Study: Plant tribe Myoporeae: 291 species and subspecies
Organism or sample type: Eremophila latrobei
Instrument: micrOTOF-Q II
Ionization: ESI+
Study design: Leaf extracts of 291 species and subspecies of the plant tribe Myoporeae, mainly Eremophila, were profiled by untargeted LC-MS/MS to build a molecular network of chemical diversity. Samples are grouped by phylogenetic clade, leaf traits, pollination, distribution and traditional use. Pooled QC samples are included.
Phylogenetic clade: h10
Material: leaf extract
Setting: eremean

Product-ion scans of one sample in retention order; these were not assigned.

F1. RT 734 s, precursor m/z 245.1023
199.1113 100
184.0879 90
171.1161 28
185.0912 23
185.0602 17
200.1161 16
156.0928 16
129.0695 11
186.1013 9
169.0660 8
212.0849 7
141.0685 7
159.0793 6
171.0813 6
157.0660 5
227.1095 4
143.0887 4
183.0807 4
157.0973 4
170.0710 3
172.1189 3
161.0579 3

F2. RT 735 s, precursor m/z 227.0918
184.0878 100
199.1110 71
185.0968 16
169.0667 12
171.1124 7
200.1136 6
183.0802 5
212.0879 5
185.0604 5
129.0674 4
156.0889 4
173.0932 4
213.1244 4
170.1135 3

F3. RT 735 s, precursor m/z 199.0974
184.0887 100
156.0948 58
171.1173 54
169.0653 42
141.0695 36
183.0775 19
169.0930 18
157.0972 13
128.0607 9
184.1388 9
170.1057 8
172.1174 7
185.0966 6
155.0815 6
166.0788 6
79.0539 6
93.0704 6
153.0838 5
154.0834 5

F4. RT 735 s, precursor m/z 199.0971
184.0882 100
156.0933 70
171.1184 27
169.0643 26
183.0776 18
185.0894 15
141.0712 11
154.0801 9
169.0997 9
155.0819 9
172.1216 7
128.0634 7
143.0954 7
170.0677 7
165.0698 7
157.0945 7
144.0918 6
131.0875 5
159.0819 5
170.1127 4
129.0704 4
153.0647 4

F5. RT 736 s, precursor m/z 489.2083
199.1121 100
227.1070 56
245.1171 27
200.1156 18
228.1109 9
246.1230 6
201.1308 3
187.0736 2
203.0616 2
230.0842 2
147.1069 2
185.0665 1
145.1154 1
166.1258 1
263.1203 1
226.8154 1

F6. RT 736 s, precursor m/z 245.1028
199.1123 100
184.0880 78
171.1174 25
185.0932 21
185.0602 15
156.0935 13
200.1143 13
129.0702 11
169.0664 9
186.1031 7
159.0800 6
212.0807 5
171.0793 5
141.0711 5
157.0959 4
143.0851 4
183.0797 3
157.0666 3
172.1188 3
227.1067 3
158.0712 2
142.0762 2

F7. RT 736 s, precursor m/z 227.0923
184.0882 100
199.1125 71
200.1140 14
185.0945 12
156.0931 10
212.0835 9
171.1157 8
169.0667 7
169.0979 5
154.0769 4
183.0835 4
155.1021 3
170.1059 3
184.1730 3
128.0618 3
158.0754 3
153.0659 3
157.0955 2
171.0802 2
157.1258 2
170.0712 2
167.0862 2

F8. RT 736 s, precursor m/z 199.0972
184.0873 100
156.0941 65
171.1157 48
169.0663 44
141.0710 26
183.0804 21
185.0925 12
157.0962 9
165.0691 8
154.0755 7
155.0882 7
143.0848 6
172.1192 6
170.0717 6
166.0721 5
153.0655 5
131.0887 4
158.0742 4
128.0664 4
142.0738 4
159.0732 4
105.0674 4

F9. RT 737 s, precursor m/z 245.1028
199.1122 100
184.0885 76
171.1167 26
185.0913 17
200.1145 14
156.0943 14
129.0694 12
185.0620 12
186.1044 8
169.0649 8
159.0809 7
141.0706 4
212.0835 4
171.0801 4
172.1186 4
157.0657 4
143.0840 3
169.0968 3
157.0976 3
227.1054 3
186.0623 2
155.0840 2

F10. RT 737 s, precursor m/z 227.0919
184.0890 100
199.1110 68
169.0635 13
185.0900 11
200.1154 10
156.0917 9
171.1140 8
212.0845 6
183.0792 5
169.0949 4
155.0889 3
129.0737 3
158.0713 2
67.0582 2
170.0767 2
141.0663 2
157.0642 2
166.0766 2
154.0791 2
115.0648 2
199.2143 2
95.0848 2

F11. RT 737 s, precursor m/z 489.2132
199.1120 100
227.1069 54
245.1168 35
200.1141 12
228.1135 8
246.1201 4
185.0641 3
185.0995 2
203.0727 2
184.0921 2
186.1007 1
159.0774 1
201.1338 1

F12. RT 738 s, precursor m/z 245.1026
199.1121 100
184.0881 75
171.1172 26
185.0911 17
200.1148 15
156.0937 13
185.0626 13
129.0702 10
169.0657 9
186.1033 8
141.0691 6
159.0810 6
171.0828 4
212.0836 4
227.1063 3
157.0658 3
183.0797 3
172.1205 3
157.0966 3
128.0610 3
143.0864 3
187.0722 2

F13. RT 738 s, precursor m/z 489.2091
199.1122 100
227.1074 57
245.1173 39
200.1158 17
228.1107 8
246.1216 7
185.0977 4
203.0699 3
201.1251 2
159.0791 2
184.0968 2
186.1010 2
187.0827 2
185.0629 1

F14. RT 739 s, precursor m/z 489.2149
199.1120 100
227.1062 60
245.1172 40
200.1159 15
228.1081 8
246.1176 7
201.1233 4
203.0716 4
187.0741 3
185.0556 3
185.0900 2
59.0470 2
159.0774 1
246.1778 1
187.1115 1
184.0837 1
473.4895 1
203.1897 1
235.0485 1
171.0769 1
351.1468 1
97.0936 1

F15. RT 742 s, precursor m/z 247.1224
199.1115 100
184.0884 68
171.1161 36
200.1151 26
185.0906 22
185.0604 19
129.0705 19
83.0517 15
186.1012 14
131.0864 12
169.0624 10
157.0965 8
183.0851 8
156.0984 7
143.0842 7
159.0858 7
169.1012 6
119.0838 6
201.1214 5
117.0654 5
79.0525 5
181.1033 5

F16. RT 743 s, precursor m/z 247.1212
199.1094 100
184.0880 68
83.0478 43
185.0874 32
171.1186 32
156.0909 26
200.1152 22
185.0598 19
186.1047 14
119.0837 13
155.0894 13
143.0824 12
129.0697 12
91.0549 10
93.0659 10
145.0658 10
158.0755 10
169.0651 10
163.0727 10
131.0851 9
187.0686 9
69.0708 9

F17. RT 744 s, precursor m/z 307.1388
83.0491 100
119.0871 14
147.0835 10
93.0683 10
183.1168 9
145.0629 8
117.0717 8
155.0697 8
159.0808 7
105.0710 6
149.0570 6
149.0976 6
229.1220 5
169.0987 5
135.1101 5
84.0526 5
201.1288 5
143.0851 5
67.0570 4
187.1305 4
173.1303 4
131.0885 4

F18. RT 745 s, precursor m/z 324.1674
83.0492 100
119.0841 14
183.1167 10
201.1263 9
149.0584 8
173.1303 8
147.0798 7
145.0659 7
84.0528 7
229.1185 7
191.0730 7
247.1313 6
93.0710 6
211.1105 5
187.1072 5
159.0762 5
105.0706 4
135.1248 4
168.0940 4
141.0685 4
159.1180 4
131.0844 4

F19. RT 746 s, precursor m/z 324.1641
83.0488 100
147.0812 19
119.0854 15
201.1277 12
229.1221 11
191.0728 10
145.0663 7
159.1190 7
149.0969 6
247.1383 6
107.0837 6
149.0568 6
183.1163 6
163.0759 6
143.0869 6
93.0702 6
187.1124 6
84.0518 5
173.1311 5
131.0882 4
229.1617 4
117.0725 4

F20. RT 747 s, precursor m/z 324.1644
83.0491 100
147.0800 15
119.0878 14
183.1172 12
201.1312 10
84.0536 9
131.0832 8
247.1354 8
191.0735 8
229.1215 7
159.1169 7
173.1315 6
163.0801 6
149.0594 6
135.0840 6
105.0696 6
145.0675 6
133.0660 6
169.0644 5
135.1147 5
248.1170 5
121.0642 5

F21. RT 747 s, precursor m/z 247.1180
83.0490 100
199.1140 15
119.0859 15
184.0884 13
171.1142 12
155.0876 11
117.0688 11
105.0685 11
145.0650 10
183.1190 10
156.0948 9
121.0649 9
131.0853 9
93.0691 8
168.0930 8
91.0532 7
159.1187 6
128.0595 6
141.0692 6
144.0939 6
147.0826 6
145.1013 6

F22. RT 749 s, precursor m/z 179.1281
105.0695 100
81.0692 22
119.0850 20
93.0704 15
107.0843 12
133.1045 10
79.0546 10
121.0996 9
161.1338 8
95.0856 7
162.1378 7
91.0542 6
82.0709 6
85.0660 5
106.0743 4
121.0631 4
117.0701 4
67.0545 4
109.1000 3

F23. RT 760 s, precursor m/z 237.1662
81.0695 100
105.0696 52
95.0877 47
107.0843 44
93.0691 41
121.1014 33
159.1187 31
135.1141 31
119.0943 23
145.1025 22
67.0565 21
109.1026 20
161.1370 19
79.0552 18
109.0624 17
97.0643 16
91.0534 15
131.0838 14
177.1229 13
111.0830 12
82.0724 11
69.0703 10

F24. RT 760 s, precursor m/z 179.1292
105.0703 100
161.1320 30
81.0690 26
119.0847 23
135.1178 19
91.0532 16
79.0533 14
133.1050 12
121.1009 12
106.0741 11
67.0525 10
77.0355 9
93.0735 8
107.0845 8
85.0691 8
131.0887 6
111.0790 6
162.1422 5
123.0802 4
103.0593 4
159.1401 4

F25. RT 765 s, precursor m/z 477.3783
203.1786 100
147.1148 38
95.0846 29
107.0850 24
109.1014 19
153.1278 17
81.0694 16
204.1826 16
139.1121 15
105.0695 12
133.0996 12
135.1154 11
93.0698 11
123.1171 9
119.0861 9
161.1349 8
121.1033 8
148.1195 7
221.1878 7
91.0559 3
134.1040 3
183.1073 3

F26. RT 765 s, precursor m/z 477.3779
203.1792 100
95.0863 32
109.1012 30
147.1167 25
107.0851 25
153.1276 23
105.0694 16
204.1825 16
81.0695 14
133.1020 13
161.1327 13
93.0697 12
119.0852 12
135.1152 11
123.1154 10
139.1111 9
121.1009 8
148.1198 5
175.1490 4
154.1297 4
221.1942 3
162.1396 3

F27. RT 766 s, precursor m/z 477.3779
203.1799 100
95.0858 26
109.1011 24
147.1172 23
107.0856 22
153.1282 18
204.1837 17
161.1340 13
81.0705 12
133.1010 12
93.0694 11
105.0707 11
119.0852 10
123.1171 10
121.1002 8
139.1117 7
135.1164 7
221.1904 6
148.1206 4
175.1489 4
154.1292 3
162.1365 2

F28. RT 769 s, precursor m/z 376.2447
302.1838 100
293.1903 75
292.2015 72
209.1280 58
294.1911 21
358.2496 15
303.1944 15
219.1333 12
275.8388 9
275.1862 9
343.2294 7
151.1153 7
210.1335 6
208.1501 6
220.1241 6

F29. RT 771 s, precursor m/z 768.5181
376.2618 100
393.2873 88
394.2867 35
377.2642 31
395.2898 4
396.2944 4
378.2567 4
551.3440 4
494.2962 4
391.4751 3

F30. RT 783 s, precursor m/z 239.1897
95.0858 100
81.0697 75
109.1008 73
107.0857 66
119.0861 65
147.1166 54
105.0699 51
133.1013 47
93.0687 46
69.0692 46
123.1157 31
83.0837 31
203.1815 31
121.1009 31
91.0546 25
135.1198 23
97.1009 23
125.0982 21
111.0804 20
161.1346 18
67.0568 16
151.1118 15
